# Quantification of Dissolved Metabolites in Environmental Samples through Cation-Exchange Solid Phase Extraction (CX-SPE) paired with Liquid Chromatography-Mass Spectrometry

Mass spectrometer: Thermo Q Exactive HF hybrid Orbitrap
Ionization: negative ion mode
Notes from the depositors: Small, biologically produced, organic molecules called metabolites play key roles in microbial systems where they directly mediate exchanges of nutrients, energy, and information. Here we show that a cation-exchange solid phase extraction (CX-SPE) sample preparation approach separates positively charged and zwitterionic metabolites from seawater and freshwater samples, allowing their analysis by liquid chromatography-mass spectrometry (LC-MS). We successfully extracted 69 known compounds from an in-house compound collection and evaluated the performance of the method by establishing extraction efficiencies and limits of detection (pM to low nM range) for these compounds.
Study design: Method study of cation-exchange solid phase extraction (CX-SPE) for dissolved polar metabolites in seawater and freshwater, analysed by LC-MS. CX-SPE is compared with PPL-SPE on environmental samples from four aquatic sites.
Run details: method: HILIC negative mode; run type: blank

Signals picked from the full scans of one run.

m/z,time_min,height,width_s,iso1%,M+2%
330.993,8.50,1.4e5,10,-,-
175.986,8.55,5.5e4,10,-,-
61.027,8.56,4.7e4,9,-,-
258.922,8.58,4.2e4,43,-,-
84.027,8.63,5.4e4,8,-,-
191.094,8.63,4.6e4,7,-,-
152.002,8.67,2.9e5,11,-,-
473.284,8.67,4.4e4,22,-,-
151.025,8.69,5.9e4,11,-,-
94.997,8.69,5.2e4,80,-,-
101.035,8.69,4.4e4,48,-,-
167.053,8.74,1.6e5,25,-,-
179.997,8.74,1.4e5,14,-,-
102.055,8.74,1.0e5,103,-,-
212.133,8.74,6.8e4,31,-,-
161.060,8.74,5.0e4,14,-,-
193.050,8.74,4.7e4,7,-,-
108.995,8.74,4.4e4,68,-,-
114.935,8.75,1.9e5,47,-,-
212.018,8.75,7.2e4,47,-,-
200.986,8.75,6.8e4,14,-,-
163.076,8.75,5.5e4,11,-,-
152.020,8.78,2.5e5,12,20,-
214.080,8.78,2.3e5,56,12,-
207.066,8.78,9.4e4,13,-,-
224.020,8.78,8.7e4,10,-,-
105.018,8.78,7.5e4,6,-,-
116.034,8.80,1.3e5,13,-,-
305.050,8.80,9.5e4,8,-,-
183.992,8.83,6.2e4,12,-,-
78.973,8.83,5.2e4,119,-,-
287.912,8.83,4.4e4,22,-,-
260.052,8.83,4.3e4,10,-,-
243.088,8.85,5.7e4,32,-,-
234.042,8.85,5.1e4,77,-,-
108.056,8.86,3.3e5,3,-,-
177.078,8.86,3.2e5,4,-,-
158.047,8.86,3.0e5,6,-,-
225.090,8.86,2.9e5,4,-,-
179.057,8.86,2.9e5,5,-,-
93.008,8.86,2.7e5,4,-,-
138.067,8.86,2.7e5,7,-,-
134.072,8.86,2.7e5,4,-,-
94.040,8.86,2.7e5,6,-,-
185.083,8.86,2.6e5,4,-,-
149.046,8.86,2.6e5,4,-,-
201.078,8.86,2.6e5,4,-,-
132.867,8.86,2.5e5,4,-,-
173.046,8.86,2.5e5,4,-,-
97.040,8.86,2.4e5,4,-,-
174.078,8.86,2.3e5,4,-,-
216.089,8.86,2.3e5,4,-,-
160.051,8.86,2.2e5,4,-,-
161.046,8.86,2.2e5,4,-,-
156.996,8.86,2.2e5,5,-,-
111.019,8.86,2.1e5,9,-,-
210.079,8.86,2.1e5,4,-,-
183.067,8.86,1.9e5,4,-,-
190.073,8.86,1.9e5,4,-,-
158.072,8.86,1.9e5,6,-,-
84.019,8.86,1.8e5,4,-,-
135.056,8.86,1.8e5,4,-,-
191.094,8.86,1.8e5,4,-,-
72.992,8.86,1.7e5,7,-,-
134.864,8.86,1.7e5,4,-,-
133.040,8.86,1.7e5,5,-,-
161.083,8.86,1.7e5,4,-,-
228.089,8.86,1.6e5,7,-,-
125.035,8.86,1.6e5,4,-,-
151.062,8.86,1.6e5,6,-,-
127.050,8.86,1.6e5,4,-,-
117.019,8.86,1.6e5,4,-,-
110.071,8.86,1.5e5,4,-,-
119.024,8.86,1.5e5,6,-,-
156.056,8.86,1.5e5,5,-,-
176.083,8.86,1.5e5,7,-,-
87.008,8.86,1.5e5,89,-,-
169.052,8.86,1.5e5,7,-,-
199.074,8.86,1.4e5,8,-,-
162.078,8.86,1.4e5,7,-,-
239.105,8.86,1.4e5,6,-,-
80.916,8.86,1.4e5,4,-,-
203.094,8.86,1.4e5,4,-,-
139.051,8.86,1.3e5,5,-,-
152.046,8.86,1.3e5,4,-,-
146.035,8.86,1.3e5,7,-,-
164.082,8.86,1.3e5,7,-,-
228.070,8.86,1.2e5,5,-,-
174.067,8.86,1.2e5,7,-,-
140.046,8.86,1.2e5,7,-,-
237.090,8.86,1.2e5,7,-,-
188.057,8.86,1.2e5,7,-,-
96.969,8.86,1.2e5,79,-,-
204.089,8.86,1.2e5,6,-,-
164.046,8.86,1.2e5,12,-,-
224.094,8.86,1.2e5,7,-,-
154.062,8.86,1.1e5,3,-,-
346.873,8.86,1.1e5,7,-,-
115.003,8.86,1.1e5,4,-,-
191.057,8.86,1.1e5,4,-,-
205.073,8.86,1.1e5,5,-,-
348.870,8.86,1.1e5,4,-,-
112.040,8.86,1.1e5,5,-,-
243.100,8.86,1.1e5,8,-,-
241.085,8.86,1.0e5,7,-,-
143.035,8.86,1.0e5,4,-,-
255.100,8.86,1.0e5,3,-,-
99.055,8.86,9.9e4,6,-,-
200.058,8.86,9.9e4,5,-,-
88.987,8.86,9.0e4,5,-,-
138.030,8.86,9.0e4,7,-,-
87.019,8.86,8.6e4,6,-,-
242.105,8.86,8.6e4,8,-,-
100.003,8.86,8.4e4,4,-,-
123.067,8.86,8.2e4,7,-,-
199.062,8.86,8.1e4,4,-,-
226.074,8.86,7.9e4,4,-,-
210.041,8.86,7.8e4,7,-,-
136.862,8.86,7.1e4,7,-,-
117.045,8.86,7.0e4,4,-,-
177.041,8.86,6.5e4,4,-,-
203.057,8.86,6.5e4,10,-,-
115.029,8.86,5.6e4,15,-,-
149.071,8.86,5.4e4,6,-,-
112.014,8.86,5.4e4,12,-,-
98.966,8.86,4.8e4,22,-,-
84.027,8.86,4.7e4,43,-,-
100.960,8.86,4.5e4,21,-,-
105.018,8.88,1.1e5,8,-,-
227.115,8.88,4.8e4,13,-,-
115.076,8.89,1.4e5,174,-,-
61.027,8.89,5.4e4,28,-,-
217.108,8.91,1.1e5,21,-,-
116.934,8.91,8.7e4,86,-,-
221.046,8.91,5.4e4,11,-,-
138.985,8.91,4.3e4,4,-,-
215.056,8.91,4.1e4,10,-,-
222.965,8.92,4.3e4,10,-,-
311.953,8.92,4.2e4,7,-,-
79.956,8.94,2.6e5,65,-,-
120.959,8.94,2.6e5,9,-,-
127.076,8.94,6.5e4,19,-,-
159.968,8.94,6.1e4,10,-,-
138.985,8.94,4.4e4,5,-,-
122.035,8.96,1.6e5,5,-,-
76.987,8.96,6.1e4,9,-,-
366.036,8.97,4.4e4,9,-,-
113.060,8.99,6.7e4,24,-,-
230.105,8.99,4.8e4,9,-,-
84.044,9.00,4.2e4,9,-,-
61.116,9.02,1.3e5,18,-,-
149.045,9.03,1.7e5,15,-,-
123.970,9.03,4.9e4,11,-,-
269.046,9.05,5.7e4,9,-,-
102.019,9.05,5.5e4,9,-,-
61.027,9.07,6.7e4,16,-,-
227.111,9.07,5.4e4,21,-,-
127.076,9.08,1.2e5,12,-,-
176.997,9.12,2.7e5,9,-,-
78.966,9.12,2.2e5,167,-,-
212.018,9.12,7.0e4,43,-,-
76.987,9.12,5.0e4,6,-,-
167.053,9.13,1.6e5,25,-,-
312.012,9.13,1.2e5,46,-,-
230.013,9.13,5.8e4,9,-,-
133.065,9.13,5.0e4,14,-,-
61.004,9.15,7.0e4,17,-,-
208.043,9.15,4.2e4,23,-,-
242.105,9.15,4.1e4,6,-,-
157.025,9.22,6.0e4,11,-,-
188.101,9.24,7.3e4,21,-,-
94.997,9.24,4.6e4,52,-,-
76.003,9.26,5.6e4,20,-,-
79.029,9.26,5.3e4,7,-,-
94.004,9.26,4.8e4,25,-,-
123.067,9.26,4.3e4,6,-,-
96.969,9.27,2.2e5,12,-,-
224.013,9.27,1.6e5,12,-,-
167.836,9.27,1.1e5,10,-,-
125.899,9.27,8.9e4,47,-,-
257.940,9.27,8.8e4,25,-,-
134.894,9.27,7.0e4,8,-,-
171.831,9.27,6.9e4,9,-,-
74.961,9.27,6.0e4,12,-,-
226.010,9.27,5.2e4,27,-,-
196.065,9.29,1.7e5,19,-,-
169.834,9.29,1.4e5,8,-,-
98.966,9.29,1.0e5,9,-,-
125.096,9.29,4.4e4,22,-,-
121.029,9.30,2.7e5,25,-,-
288.910,9.30,2.2e5,11,-,-
93.044,9.30,1.6e5,10,-,-
209.934,9.30,1.3e5,11,-,-
92.927,9.30,1.2e5,8,-,-
135.029,9.30,1.1e5,18,-,-
134.864,9.30,1.1e5,14,-,-
94.924,9.30,9.0e4,8,-,-
268.902,9.30,7.3e4,12,-,-
287.912,9.30,7.3e4,12,-,-
364.890,9.30,6.2e4,11,-,-
177.981,9.32,1.2e5,8,-,-
211.931,9.32,4.6e4,14,-,-
264.006,9.32,4.3e4,13,-,-
114.935,9.35,1.6e5,7,-,-
293.014,9.35,4.5e4,12,-,-
229.072,9.35,4.4e4,26,-,-
214.080,9.37,2.2e5,20,-,-
197.020,9.37,1.8e5,12,-,-
132.029,9.40,1.1e5,9,-,-
149.060,9.41,5.2e4,17,-,-
193.050,9.43,9.0e4,12,-,-
61.017,9.43,6.9e4,20,-,-
61.027,9.43,6.4e4,33,-,-
157.012,9.43,4.7e4,50,-,-
110.975,9.44,9.3e4,8,-,-
212.131,9.44,6.7e4,6,-,-
537.214,9.44,4.5e4,14,-,-
158.035,9.44,4.2e4,28,-,-
271.062,9.46,5.0e4,10,-,-
143.034,9.52,2.2e5,21,-,-
114.935,9.52,1.8e5,52,-,-
167.053,9.52,1.2e5,8,-,-
227.106,9.52,6.4e4,9,-,-
116.024,9.54,1.1e5,8,-,-
99.044,9.54,9.8e4,21,-,-
76.987,9.54,7.3e4,16,-,-
94.962,9.54,5.4e4,63,-,-
230.105,9.54,5.2e4,8,-,-
199.074,9.54,4.1e4,23,-,-
61.001,9.55,3.2e5,8,-,-
90.009,9.55,2.1e5,8,-,-
212.134,9.55,5.3e4,8,-,-
121.029,9.58,3.1e5,30,-,-
179.997,9.58,1.4e5,9,-,-
135.044,9.60,2.5e5,12,-,-
115.014,9.60,4.8e4,23,-,-
221.045,9.62,4.9e4,29,-,-
78.966,9.63,1.8e5,6,-,-
167.053,9.65,1.1e5,11,-,-
100.039,9.65,1.0e5,73,-,-
180.038,9.65,6.5e4,12,-,-
93.017,9.65,4.1e4,21,-,-
61.017,9.66,5.6e4,7,-,-
378.146,9.66,4.1e4,21,-,-
229.063,9.68,4.1e4,23,-,-
140.071,9.69,1.8e5,200,-,-
136.991,9.71,5.6e4,63,-,-
230.105,9.71,5.4e4,7,-,-
95.984,9.71,4.8e4,23,-,-
102.055,9.72,9.8e4,110,-,-
79.029,9.76,5.0e4,25,-,-
167.053,9.77,1.2e5,7,-,-
191.056,9.79,1.4e5,15,-,-
118.014,9.79,1.1e5,9,-,-
216.993,9.79,1.0e5,10,-,-
287.912,9.79,4.2e4,9,-,-
113.060,9.83,1.2e5,17,-,-
134.865,9.83,1.2e5,8,-,-
88.003,9.83,9.8e4,12,-,-
152.035,9.83,4.6e4,37,-,-
272.019,9.85,1.8e5,217,-,-
164.046,9.85,1.1e5,8,-,-
237.090,9.85,8.6e4,10,-,-
110.071,9.85,8.1e4,13,-,-
214.109,9.85,7.7e4,7,-,-
228.070,9.85,7.7e4,9,-,-
224.094,9.85,7.5e4,16,-,-
176.083,9.85,7.3e4,14,-,-
339.905,9.85,6.7e4,127,-,-
217.073,9.85,6.6e4,16,-,-
180.078,9.85,6.0e4,13,-,-
242.105,9.85,5.9e4,7,-,-
177.041,9.85,5.5e4,21,-,-
252.101,9.85,5.5e4,5,-,-
126.030,9.85,5.0e4,15,-,-
136.862,9.85,5.0e4,4,-,-
80.916,9.85,4.1e4,6,-,-
185.083,9.87,1.6e5,9,-,-
199.007,9.87,1.3e5,7,-,-
113.035,9.87,1.1e5,24,-,-
100.039,9.87,1.1e5,197,-,-
254.116,9.87,9.0e4,6,-,-
174.067,9.87,9.0e4,8,-,-
156.996,9.87,8.3e4,8,-,-
227.104,9.87,8.3e4,6,-,-
230.105,9.87,8.2e4,8,-,-
215.105,9.87,8.1e4,7,-,-
188.094,9.87,6.8e4,9,-,-
257.116,9.87,6.5e4,7,-,-
100.003,9.87,6.1e4,12,-,-
223.074,9.87,6.0e4,8,-,-
141.066,9.87,5.3e4,7,-,-
218.105,9.87,4.8e4,7,-,-
108.995,9.87,4.6e4,56,-,-
227.006,9.87,4.2e4,7,-,-
189.078,9.88,3.4e5,7,-,-
186.078,9.88,3.4e5,9,11,15
124.051,9.88,3.3e5,9,-,-
147.067,9.88,3.3e5,9,-,-
270.996,9.88,3.1e5,13,11,-
135.067,9.88,3.0e5,7,-,-
110.035,9.88,3.0e5,17,-,-
175.062,9.88,2.9e5,9,-,-
173.083,9.88,2.9e5,8,-,-
162.067,9.88,2.9e5,8,-,-
95.024,9.88,2.9e5,9,-,-
108.019,9.88,2.7e5,7,-,-
146.072,9.88,2.3e5,9,-,-
111.055,9.88,2.3e5,14,-,-
177.078,9.88,2.3e5,10,-,-
138.067,9.88,2.2e5,9,-,-
198.079,9.88,2.2e5,9,-,-
187.062,9.88,2.2e5,8,12,-
200.094,9.88,2.2e5,7,-,-
97.040,9.88,2.1e5,10,-,-
144.056,9.88,2.1e5,9,-,-
93.008,9.88,2.0e5,9,-,-
65.997,9.88,2.0e5,5,-,-
172.062,9.88,2.0e5,9,-,-
134.072,9.88,1.8e5,8,-,-
125.035,9.88,1.8e5,6,-,-
202.074,9.88,1.8e5,8,-,-
179.057,9.88,1.7e5,7,-,-
133.040,9.88,1.7e5,7,-,-
161.046,9.88,1.6e5,7,-,-
108.056,9.88,1.6e5,9,-,-
96.056,9.88,1.6e5,19,-,-
121.040,9.88,1.6e5,10,-,-
225.089,9.88,1.6e5,8,-,-
114.019,9.88,1.6e5,10,-,-
116.024,9.88,1.5e5,9,-,-
216.089,9.88,1.5e5,9,-,-
160.051,9.88,1.5e5,9,-,-
161.083,9.88,1.5e5,7,-,-
160.062,9.88,1.5e5,8,-,-
111.019,9.88,1.4e5,11,-,-
178.062,9.88,1.4e5,6,-,-
191.094,9.88,1.3e5,8,-,-
174.078,9.88,1.3e5,7,-,-
210.079,9.88,1.3e5,9,-,-
119.024,9.88,1.3e5,9,-,-
165.078,9.88,1.3e5,7,-,-
127.050,9.88,1.2e5,7,-,-
158.047,9.88,1.2e5,10,-,-
203.093,9.88,1.2e5,11,-,-
152.046,9.88,1.2e5,11,-,-
243.100,9.88,1.1e5,5,-,-
183.067,9.88,1.1e5,9,-,-
228.089,9.88,1.1e5,11,-,-
96.008,9.88,1.1e5,42,-,-
89.014,9.88,1.1e5,9,-,-
94.004,9.88,1.1e5,7,-,-
178.073,9.88,1.1e5,7,-,-
84.019,9.88,1.1e5,8,-,-
98.035,9.88,1.0e5,5,-,-
140.046,9.88,1.0e5,10,-,-
120.019,9.88,1.0e5,8,-,-
204.089,9.88,9.6e4,7,-,-
162.078,9.88,9.4e4,11,-,-
164.082,9.88,9.3e4,11,-,-
104.024,9.88,9.1e4,8,-,-
239.106,9.88,9.1e4,8,-,-
188.057,9.88,8.5e4,8,-,-
200.002,9.88,8.0e4,5,-,-
94.040,9.88,7.9e4,7,-,-
193.073,9.88,7.9e4,9,-,-
85.999,9.88,7.6e4,6,-,-
149.083,9.88,7.5e4,9,-,-
88.987,9.88,7.4e4,8,-,-
200.058,9.88,7.0e4,17,-,-
205.073,9.88,6.9e4,10,-,-
61.027,9.88,6.9e4,17,-,-
123.019,9.88,6.8e4,15,-,-
99.055,9.88,6.6e4,13,-,-
95.060,9.88,6.5e4,7,-,-
151.051,9.88,6.5e4,9,-,-
122.071,9.88,6.4e4,38,-,-
108.032,9.88,6.3e4,7,-,-
176.057,9.88,6.3e4,17,-,-
158.035,9.88,6.2e4,19,-,-
251.106,9.88,6.0e4,7,-,-
207.089,9.88,5.8e4,5,-,-
219.089,9.88,5.7e4,7,-,-
241.085,9.88,5.7e4,9,-,-
139.062,9.88,5.5e4,9,-,-
117.045,9.88,5.5e4,25,-,-
244.084,9.88,5.5e4,5,-,-
176.046,9.88,5.4e4,7,-,-
182.047,9.88,5.4e4,12,-,-
135.019,9.88,5.3e4,7,-,-
220.084,9.88,5.3e4,10,-,-
168.077,9.88,5.3e4,15,-,-
232.084,9.88,5.1e4,14,-,-
218.068,9.88,5.1e4,5,-,-
123.067,9.88,5.1e4,18,-,-
152.082,9.88,5.0e4,7,-,-
240.089,9.88,4.9e4,11,-,-
93.018,9.88,4.8e4,28,-,-
253.121,9.88,4.6e4,15,-,-
153.030,9.88,4.2e4,7,-,-
